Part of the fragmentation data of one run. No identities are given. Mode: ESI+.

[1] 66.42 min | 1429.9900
-----
[520.693,23%]
[565.391,30%]
[576.815,23%]
[577.672,39%]
[578.923,31%]
[588.547,28%]
[615.397,20%]
[640.800,30%]
[756.006,39%]
[808.856,23%]
[816.898,22%]
[827.715,41%]
[828.353,36%]
[851.752,70%]
[852.823,79%]
[853.715,100%]
[862.797,43%]
[869.890,43%]
[879.685,20%]
[881.483,24%]
[905.203,48%]
[1003.977,37%]
[1005.991,20%]
[1012.072,22%]
[1044.229,20%]
[1063.922,29%]
[1190.239,25%]
[1290.407,22%]
[1301.082,27%]
[1318.198,50%]
[1370.846,23%]
[1392.326,44%]
[1394.344,21%]
[1398.375,19%]
[1411.508,48%]
[1412.536,77%]
-----

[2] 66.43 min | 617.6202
-----
[151.190,3%]
[179.228,3%]
[197.216,4%]
[207.188,3%]
[225.280,5%]
[253.311,8%]
[375.660,3%]
[459.732,3%]
[463.666,7%]
[473.749,3%]
[477.676,9%]
[491.732,9%]
[501.752,3%]
[505.733,8%]
[515.800,2%]
[519.652,9%]
[533.756,10%]
[541.789,3%]
[543.866,4%]
[547.873,7%]
[557.892,3%]
[559.753,7%]
[561.767,10%]
[571.795,7%]
[581.860,10%]
[598.961,4%]
[599.858,100%]
[600.836,4%]
-----

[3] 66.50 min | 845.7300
-----
[184.175,100%]
[185.131,21%]
[186.162,5%]
[589.681,4%]
[593.411,3%]
[659.948,3%]
[660.895,26%]
[786.029,5%]
[787.080,2%]
[788.047,4%]
[810.145,3%]
[814.052,3%]
[827.165,16%]
[828.045,44%]
-----

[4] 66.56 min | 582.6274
-----
[357.434,9%]
[520.706,7%]
[521.806,7%]
[522.734,7%]
[526.682,13%]
[536.750,15%]
[546.922,7%]
[547.854,11%]
[550.779,10%]
[551.764,19%]
[552.673,10%]
[563.805,81%]
[564.774,100%]
[565.739,35%]
-----

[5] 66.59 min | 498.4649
-----
[497.857,14%]
[498.651,100%]
-----

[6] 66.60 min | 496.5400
-----
[440.474,17%]
[478.747,100%]
[479.657,20%]
-----

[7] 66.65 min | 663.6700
-----
[551.517,16%]
[607.571,100%]
[608.571,4%]
[644.987,7%]
[645.922,17%]
[646.929,5%]
-----

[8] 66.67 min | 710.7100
-----
[412.745,2%]
[440.422,3%]
[442.743,2%]
[465.554,73%]
[466.368,3%]
[482.729,3%]
[493.684,60%]
[521.658,57%]
[549.693,100%]
[550.658,3%]
[577.836,3%]
[579.951,3%]
[612.956,3%]
[647.918,3%]
[652.869,51%]
[653.754,11%]
[654.762,20%]
[655.809,11%]
[675.994,9%]
[691.927,8%]
[692.960,31%]
[693.951,33%]
-----

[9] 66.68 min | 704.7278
-----
[184.129,5%]
[365.403,2%]
[563.689,2%]
[644.902,3%]
[669.022,2%]
[685.993,13%]
[686.944,100%]
[687.963,5%]
-----

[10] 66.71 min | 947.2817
-----
[386.353,11%]
[441.720,8%]
[468.459,9%]
[576.832,8%]
[577.656,8%]
[603.788,11%]
[609.602,10%]
[627.706,12%]
[662.772,9%]
[665.873,8%]
[786.107,7%]
[805.787,11%]
[813.899,8%]
[817.019,8%]
[860.085,9%]
[862.834,9%]
[866.412,8%]
[869.196,7%]
[870.283,7%]
[871.131,24%]
[871.959,7%]
[873.172,7%]
[884.136,20%]
[886.484,14%]
[887.252,11%]
[889.193,36%]
[891.026,7%]
[898.224,14%]
[901.190,12%]
[902.154,8%]
[911.075,11%]
[911.963,18%]
[913.141,13%]
[915.159,10%]
[929.173,100%]
[930.166,87%]
-----

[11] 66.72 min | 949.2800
-----
[357.306,9%]
[416.684,10%]
[550.939,16%]
[551.820,18%]
[552.998,10%]
[577.790,32%]
[604.947,12%]
[606.928,17%]
[613.903,10%]
[615.805,11%]
[662.046,14%]
[667.944,10%]
[680.757,13%]
[749.035,9%]
[765.982,12%]
[807.919,9%]
[810.089,15%]
[817.557,13%]
[830.135,10%]
[844.244,14%]
[850.479,11%]
[863.984,13%]
[868.016,11%]
[872.150,18%]
[873.029,16%]
[881.803,11%]
[889.200,27%]
[890.028,11%]
[891.035,18%]
[892.009,57%]
[894.080,18%]
[903.895,15%]
[913.580,26%]
[916.928,11%]
[931.167,100%]
[932.221,69%]
-----

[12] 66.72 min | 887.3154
-----
[97.055,3%]
[119.921,4%]
[184.073,100%]
[185.077,7%]
[186.079,3%]
[217.007,3%]
[369.911,4%]
[373.326,4%]
[512.112,3%]
[611.719,3%]
[695.906,3%]
[746.280,4%]
[799.512,6%]
[800.517,6%]
[805.785,3%]
[830.706,3%]
[869.564,4%]
[876.889,4%]
-----

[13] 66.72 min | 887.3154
-----
[184.200,3%]
[377.446,3%]
[504.271,3%]
[578.828,3%]
[599.858,3%]
[603.821,3%]
[622.755,4%]
[627.872,4%]
[630.806,5%]
[701.929,3%]
[702.994,3%]
[756.114,5%]
[757.011,5%]
[775.049,4%]
[799.576,10%]
[800.234,3%]
[800.948,4%]
[825.146,3%]
[826.390,4%]
[827.084,24%]
[828.182,16%]
[829.124,10%]
[830.038,8%]
[831.121,7%]
[832.077,6%]
[840.066,3%]
[841.206,8%]
[843.077,3%]
[843.961,3%]
[851.100,8%]
[855.161,6%]
[856.149,3%]
[869.109,100%]
[870.103,59%]
[871.156,5%]
[878.891,4%]
-----

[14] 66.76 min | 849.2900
-----
[149.044,76%]
[150.043,16%]
[150.969,5%]
[151.041,13%]
[167.055,37%]
[184.073,17%]
[209.048,5%]
[221.083,96%]
[222.084,42%]
[223.080,27%]
[224.081,8%]
[225.042,100%]
[226.042,42%]
[227.039,26%]
[239.094,62%]
[240.095,27%]
[241.090,17%]
[259.896,5%]
[274.969,35%]
[281.049,19%]
[282.046,8%]
[283.048,12%]
[295.103,17%]
[296.103,16%]
[297.097,9%]
[299.060,30%]
[300.062,22%]
[301.058,18%]
[302.061,8%]
[314.113,6%]
[355.064,6%]
[356.066,5%]
[371.116,7%]
[450.128,5%]
[526.573,11%]
[575.502,15%]
-----

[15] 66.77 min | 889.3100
-----
[253.283,7%]
[269.156,8%]
[532.760,7%]
[550.908,9%]
[561.753,17%]
[563.956,8%]
[576.798,9%]
[577.757,24%]
[589.679,35%]
[590.537,9%]
[593.065,8%]
[595.022,7%]
[603.755,13%]
[606.963,15%]
[615.824,12%]
[617.623,13%]
[628.069,8%]
[735.945,6%]
[799.227,7%]
[801.847,28%]
[802.916,24%]
[804.821,6%]
[812.072,9%]
[815.972,8%]
[829.176,11%]
[829.907,14%]
[831.182,21%]
[833.979,15%]
[844.266,7%]
[845.127,6%]
[848.074,6%]
[854.063,15%]
[857.318,8%]
[871.112,100%]
[872.153,85%]
[873.085,24%]
-----

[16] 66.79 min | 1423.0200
-----
[463.676,6%]
[547.850,14%]
[548.818,7%]
[550.755,13%]
[573.845,5%]
[574.734,16%]
[575.826,48%]
[576.932,19%]
[601.827,12%]
[602.795,25%]
[793.451,7%]
[808.315,6%]
[821.827,33%]
[822.830,7%]
[827.846,7%]
[829.660,11%]
[830.563,12%]
[831.402,8%]
[845.789,20%]
[846.791,10%]
[847.772,76%]
[848.802,42%]
[849.837,100%]
[850.737,64%]
[855.838,17%]
[856.827,7%]
[873.904,20%]
[874.736,16%]
[875.996,23%]
[876.741,39%]
[899.844,12%]
[1157.188,11%]
[1349.553,9%]
[1364.484,6%]
[1387.483,10%]
[1405.753,10%]
-----

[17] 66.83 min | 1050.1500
-----
[268.300,2%]
[445.318,7%]
[524.575,47%]
[525.579,100%]
[526.582,47%]
-----

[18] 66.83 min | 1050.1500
-----
[524.822,63%]
[525.789,100%]
[526.772,41%]
-----

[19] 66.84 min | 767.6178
-----
[457.510,7%]
[459.423,7%]
[513.563,11%]
[515.522,6%]
[539.506,13%]
[543.676,4%]
[590.890,4%]
[625.853,4%]
[626.831,4%]
[636.896,11%]
[637.774,5%]
[650.960,11%]
[655.748,6%]
[662.979,7%]
[669.838,3%]
[679.122,4%]
[680.009,9%]
[680.903,4%]
[693.523,17%]
[706.854,7%]
[707.852,6%]
[708.772,7%]
[709.816,11%]
[710.781,18%]
[711.798,72%]
[721.000,4%]
[722.021,6%]
[723.802,5%]
[724.773,4%]
[725.875,3%]
[731.883,4%]
[732.980,8%]
[737.916,4%]
[748.979,37%]
[749.905,100%]
[750.927,14%]
-----

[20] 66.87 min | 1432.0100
-----
[396.158,13%]
[470.786,16%]
[579.599,15%]
[587.697,10%]
[604.845,18%]
[694.851,15%]
[725.359,12%]
[740.987,19%]
[825.017,23%]
[830.107,18%]
[853.744,28%]
[855.653,28%]
[856.872,13%]
[857.712,18%]
[859.690,16%]
[867.853,13%]
[870.038,23%]
[879.280,12%]
[885.215,13%]
[941.216,13%]
[943.049,29%]
[1078.506,20%]
[1084.114,24%]
[1093.057,18%]
[1156.436,52%]
[1178.536,17%]
[1277.556,11%]
[1310.306,18%]
[1344.888,17%]
[1346.745,18%]
[1360.963,19%]
[1367.766,16%]
[1399.533,12%]
[1413.755,73%]
[1414.639,100%]
[1415.309,16%]
-----

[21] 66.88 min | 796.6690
-----
[184.117,7%]
[363.282,4%]
[419.229,6%]
[475.389,8%]
[495.668,3%]
[522.696,3%]
[523.613,10%]
[589.942,3%]
[626.776,2%]
[629.757,6%]
[630.936,4%]
[655.831,22%]
[657.847,3%]
[675.091,2%]
[682.714,3%]
[684.881,3%]
[709.793,9%]
[722.971,2%]
[733.925,2%]
[736.654,8%]
[737.761,11%]
[738.885,5%]
[739.867,5%]
[740.873,16%]
[747.775,6%]
[750.967,6%]
[751.915,10%]
[752.875,4%]
[753.964,4%]
[761.016,5%]
[761.940,5%]
[763.727,33%]
[764.825,3%]
[768.876,5%]
[778.840,100%]
[779.709,30%]
-----

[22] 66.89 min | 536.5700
-----
[281.160,14%]
[492.838,3%]
[503.275,21%]
[517.883,8%]
[519.121,100%]
[519.831,9%]
-----

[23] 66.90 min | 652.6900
-----
[567.851,3%]
[597.684,5%]
[606.903,4%]
[616.880,8%]
[620.963,3%]
[633.965,15%]
[634.919,100%]
[635.990,4%]
-----

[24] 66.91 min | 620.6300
-----
[560.759,4%]
[562.808,5%]
[563.893,3%]
[564.755,6%]
[578.876,2%]
[584.748,9%]
[589.791,3%]
[590.913,8%]
[592.840,29%]
[602.798,100%]
[603.638,7%]
-----

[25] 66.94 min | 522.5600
-----
[504.720,100%]
-----

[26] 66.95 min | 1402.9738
-----
[585.803,18%]
[652.731,16%]
[709.948,16%]
[779.982,31%]
[790.806,36%]
[792.872,20%]
[804.235,15%]
[825.090,24%]
[825.838,19%]
[826.891,31%]
[828.108,35%]
[842.274,28%]
[843.972,43%]
[845.000,23%]
[851.837,27%]
[853.975,65%]
[856.017,27%]
[879.170,25%]
[900.632,21%]
[910.900,27%]
[1009.299,28%]
[1023.480,49%]
[1045.206,21%]
[1066.428,27%]
[1067.159,23%]
[1115.333,26%]
[1147.104,20%]
[1187.416,21%]
[1189.245,30%]
[1231.754,15%]
[1256.617,25%]
[1265.246,24%]
[1300.626,44%]
[1342.499,28%]
[1385.692,51%]
[1386.566,100%]
-----

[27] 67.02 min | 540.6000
-----
[521.887,100%]
[522.863,10%]
-----

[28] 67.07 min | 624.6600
-----
[267.268,5%]
[268.271,7%]
[269.274,2%]
[282.278,1%]
[296.329,2%]
[300.289,2%]
[300.325,2%]
[323.330,5%]
[324.333,10%]
[325.336,4%]
[340.357,1%]
[352.392,2%]
[356.388,2%]
[368.388,5%]
[578.621,1%]
[606.657,2%]
[624.664,100%]
-----

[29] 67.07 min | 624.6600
-----
[369.210,12%]
[568.858,10%]
[578.894,10%]
[588.857,26%]
[589.873,11%]
[590.879,7%]
[605.922,19%]
[606.885,100%]
[607.847,12%]
-----

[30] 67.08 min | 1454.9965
-----
[95.085,5%]
[106.911,4%]
[108.937,4%]
[138.974,4%]
[149.160,4%]
[176.991,5%]
[256.958,14%]
[274.968,100%]
[275.972,10%]
[276.973,26%]
[356.128,5%]
[452.390,5%]
[474.173,5%]
[575.498,7%]
[576.502,23%]
[577.507,28%]
[578.516,14%]
[604.534,24%]
[605.538,30%]
[606.541,14%]
[642.276,4%]
[939.325,5%]
[1035.257,6%]
[1056.347,5%]
[1262.898,6%]
[1268.313,14%]
[1270.817,8%]
[1275.408,6%]
[1296.997,10%]
-----

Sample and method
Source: Homo sapiens
MS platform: LTQ Orbitrap Velos
Preparation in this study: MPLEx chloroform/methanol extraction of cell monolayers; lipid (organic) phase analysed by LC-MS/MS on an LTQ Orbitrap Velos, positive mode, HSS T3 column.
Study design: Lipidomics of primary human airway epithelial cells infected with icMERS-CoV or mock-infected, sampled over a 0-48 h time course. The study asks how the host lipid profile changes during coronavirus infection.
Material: primary human airway epithelial cells
Time: 12 h
Method: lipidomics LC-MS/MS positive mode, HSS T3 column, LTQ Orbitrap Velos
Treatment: icMERS-CoV infection
Data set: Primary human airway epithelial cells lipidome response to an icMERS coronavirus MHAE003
